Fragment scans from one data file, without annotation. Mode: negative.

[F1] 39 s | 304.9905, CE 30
115.0007;158 | 133.0114;999 | 202.9483;31 | 244.9596;39

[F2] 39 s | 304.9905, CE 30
71.0115;47 | 96.8571;38 | 115.0009;294 | 133.0114;999 | 202.9482;43

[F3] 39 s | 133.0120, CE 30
71.0115;682 | 72.9907;110 | 89.0217;75 | 115.0008;999 | 133.0115;176

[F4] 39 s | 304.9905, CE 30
71.0116;33 | 115.0009;243 | 133.0113;999 | 202.9487;43

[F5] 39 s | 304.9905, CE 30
115.0008;310 | 133.0112;999

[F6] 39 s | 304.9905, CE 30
115.0004;199 | 133.0114;999 | 174.9530;170

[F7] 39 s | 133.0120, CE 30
71.0115;676 | 72.9907;109 | 89.0217;78 | 115.0008;999 | 133.0111;191

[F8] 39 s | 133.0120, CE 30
71.0115;626 | 72.9904;110 | 89.0216;88 | 115.0008;999 | 133.0114;173

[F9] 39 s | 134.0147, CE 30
71.0114;156 | 72.0148;460 | 72.9910;62 | 73.9941;37 | 90.0253;47
96.8571;47 | 116.0042;999 | 134.0146;202

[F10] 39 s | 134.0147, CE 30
71.0117;178 | 72.0149;564 | 72.9909;58 | 73.9942;61 | 90.0255;52
116.0043;999 | 134.0149;179

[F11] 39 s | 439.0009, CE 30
202.9494;999

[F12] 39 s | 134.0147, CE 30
71.0115;216 | 72.0148;486 | 72.9906;78 | 73.9942;70 | 90.0250;42
96.8607;84 | 116.0041;999 | 134.0148;182

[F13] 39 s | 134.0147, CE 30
71.0114;181 | 72.0148;527 | 72.9906;41 | 73.9942;75 | 90.0253;42
96.8621;88 | 116.0042;999 | 134.0144;156

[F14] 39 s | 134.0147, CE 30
71.0114;186 | 72.0148;475 | 96.8590;211 | 116.0041;999 | 134.0148;178

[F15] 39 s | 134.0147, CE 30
72.0148;486 | 72.8745;216 | 96.8580;251 | 116.0042;999 | 134.0150;188

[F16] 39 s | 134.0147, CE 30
71.0114;191 | 72.0148;484 | 116.0041;999

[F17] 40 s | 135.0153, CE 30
71.0114;454 | 72.9907;74 | 73.0155;284 | 74.9948;85 | 75.0061;139
89.0219;51 | 91.0257;42 | 115.0009;203 | 117.0051;999 | 135.0159;228

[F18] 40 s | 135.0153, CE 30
71.0115;466 | 73.0154;266 | 74.9952;97 | 75.0063;78 | 96.8608;69
115.0008;244 | 117.0050;999 | 135.0161;244

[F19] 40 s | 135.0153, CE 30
71.0115;450 | 73.0159;265 | 96.8590;377 | 115.0007;279 | 117.0049;999
135.0155;244

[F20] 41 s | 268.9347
133.0121;999 | 134.0147;39

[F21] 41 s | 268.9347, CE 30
115.0013;244 | 133.0112;999

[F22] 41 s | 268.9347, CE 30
115.0007;313 | 133.0114;999

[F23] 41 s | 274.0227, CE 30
96.8579;395 | 115.0010;693 | 158.0114;687 | 274.0241;999

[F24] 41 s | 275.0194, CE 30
71.0116;62 | 115.0007;591 | 133.0111;94 | 159.0077;735 | 275.0194;999

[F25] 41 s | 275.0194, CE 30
71.0114;82 | 115.0007;692 | 159.0074;739 | 275.0197;999

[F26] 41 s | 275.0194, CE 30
96.8600;196 | 115.0011;676 | 133.0111;369 | 159.0075;786 | 275.0195;999

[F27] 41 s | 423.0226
133.0121;999 | 134.0147;39 | 304.9905;73

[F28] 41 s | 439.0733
133.0121;999 | 134.0147;39

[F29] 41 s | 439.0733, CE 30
96.9575;201 | 202.9480;863 | 244.9587;761 | 304.9809;999

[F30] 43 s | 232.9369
231.9297;359 | 232.9370;999

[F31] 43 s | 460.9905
289.0164;999 | 290.0193;64 | 317.9509;45 | 319.9460;764 | 320.9522;80
460.9905;87

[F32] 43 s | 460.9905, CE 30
72.3082;648 | 96.8597;999

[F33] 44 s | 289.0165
231.9297;50 | 232.9370;140 | 268.9347;108 | 289.0164;999

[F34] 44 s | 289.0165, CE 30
71.0115;33 | 115.0008;244 | 116.9252;34 | 133.0114;999 | 186.9703;42
228.9817;35 | 289.0158;50

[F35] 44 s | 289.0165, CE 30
71.0115;50 | 96.8592;51 | 115.0009;272 | 116.9254;39 | 133.0114;999
186.9712;43 | 289.0169;42

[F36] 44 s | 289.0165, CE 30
71.0117;40 | 115.0009;260 | 116.9254;62 | 133.0113;999 | 186.9703;109
228.9831;87 | 289.0147;42

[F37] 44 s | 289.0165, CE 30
71.0114;56 | 96.8600;37 | 115.0008;275 | 116.9259;74 | 133.0113;999
186.9708;46 | 228.9813;37 | 289.0154;60

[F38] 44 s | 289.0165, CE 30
115.0009;208 | 116.9257;128 | 133.0114;999

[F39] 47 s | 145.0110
145.0111;999

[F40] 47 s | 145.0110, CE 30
96.8600;999 | 101.0219;778

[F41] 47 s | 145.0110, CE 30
73.0913;749 | 96.8583;999

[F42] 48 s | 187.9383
187.9383;999

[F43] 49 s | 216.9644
216.9646;999

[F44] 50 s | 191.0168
191.0172;999

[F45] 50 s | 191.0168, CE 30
85.0269;191 | 87.0061;325 | 87.9228;34 | 102.9461;284 | 111.0059;999
129.0166;52 | 133.0112;145 | 146.8955;67 | 146.9354;75 | 162.8905;74
191.0167;108

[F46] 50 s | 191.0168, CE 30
85.0268;267 | 87.0062;339 | 87.9228;89 | 102.9461;827 | 111.0059;999
115.0011;81 | 129.0161;70 | 133.0116;216 | 146.8958;192 | 146.9351;196
162.8901;226 | 191.0170;115

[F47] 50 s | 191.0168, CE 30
85.0270;238 | 87.0064;293 | 111.0060;999 | 115.0010;79 | 129.0165;61
133.0112;203 | 154.9954;45 | 191.0160;103

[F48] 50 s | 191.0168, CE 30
85.0268;214 | 87.0062;320 | 96.8607;59 | 102.9464;119 | 111.0059;999
129.0160;60 | 133.0108;110 | 162.8905;45 | 191.0176;77

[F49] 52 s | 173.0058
142.9957;999 | 143.9991;46 | 173.0058;919

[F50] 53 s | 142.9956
142.9957;999

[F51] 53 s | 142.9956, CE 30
71.0115;626 | 142.9960;999

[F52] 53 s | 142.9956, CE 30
142.9957;586 | 143.0220;999

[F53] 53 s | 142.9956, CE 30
142.9956;997 | 143.0220;999

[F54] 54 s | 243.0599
243.0601;999

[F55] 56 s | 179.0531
179.0531;999

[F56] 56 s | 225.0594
179.0531;999 | 180.0557;31 | 225.0594;367

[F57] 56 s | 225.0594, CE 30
71.0115;999

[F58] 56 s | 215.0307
179.0531;999 | 180.0557;31 | 215.0307;559

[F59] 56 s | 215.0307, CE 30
96.8605;999

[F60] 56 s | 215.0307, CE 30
147.0267;999

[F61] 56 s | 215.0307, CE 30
215.0076;999

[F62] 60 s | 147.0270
143.0322;74 | 147.0271;999

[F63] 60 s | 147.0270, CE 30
57.0324;147 | 85.0268;616 | 87.0062;999 | 96.8584;138 | 102.9460;117
147.0264;293

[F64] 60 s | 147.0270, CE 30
85.0267;820 | 87.0062;999 | 102.9461;240 | 147.0268;278

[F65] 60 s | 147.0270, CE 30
85.0270;576 | 87.0060;999 | 96.8611;283

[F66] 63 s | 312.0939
302.0649;155 | 303.0677;18 | 312.0939;999

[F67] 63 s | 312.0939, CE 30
96.8604;964 | 134.0444;999

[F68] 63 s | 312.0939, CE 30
134.0441;999

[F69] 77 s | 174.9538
128.9567;93 | 158.9759;227 | 159.9764;21 | 160.9729;22 | 174.9539;999

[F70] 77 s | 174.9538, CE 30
118.9633;277 | 146.9583;999 | 174.9526;55

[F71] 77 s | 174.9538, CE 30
118.9633;256 | 146.9584;999 | 174.9529;50

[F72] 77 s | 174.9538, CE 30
118.9633;258 | 146.9583;999 | 174.9529;57

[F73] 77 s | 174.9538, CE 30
118.9633;253 | 146.9583;999 | 174.9530;52

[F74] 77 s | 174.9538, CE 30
118.9633;245 | 146.9583;999 | 174.9532;56

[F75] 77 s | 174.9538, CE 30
72.9905;30 | 118.9634;272 | 146.9583;999 | 174.9529;53

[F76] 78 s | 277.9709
275.9759;62 | 277.9710;999

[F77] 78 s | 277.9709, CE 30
171.9437;999 | 201.9528;541

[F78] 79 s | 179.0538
179.0538;999

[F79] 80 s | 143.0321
143.0321;999

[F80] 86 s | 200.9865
200.9867;999

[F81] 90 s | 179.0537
179.0537;999

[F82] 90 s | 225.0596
179.0537;999 | 215.0309;579 | 217.0276;135 | 225.0596;302

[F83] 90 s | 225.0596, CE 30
96.8585;999

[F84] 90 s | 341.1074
215.0309;999 | 216.0341;37 | 217.0276;233 | 254.9296;294 | 341.1074;323

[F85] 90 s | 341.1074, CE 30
59.0119;884 | 341.1057;999

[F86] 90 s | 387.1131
215.0309;644 | 216.0341;24 | 217.0276;150 | 225.0598;336 | 254.9296;189
341.1074;208 | 342.1110;23 | 387.1131;999

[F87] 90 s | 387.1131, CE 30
341.1061;999

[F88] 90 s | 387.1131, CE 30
89.0218;298 | 341.1063;999

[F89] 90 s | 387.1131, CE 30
341.1067;999

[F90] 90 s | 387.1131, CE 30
96.8588;999 | 341.1074;999

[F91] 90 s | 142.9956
142.9957;999
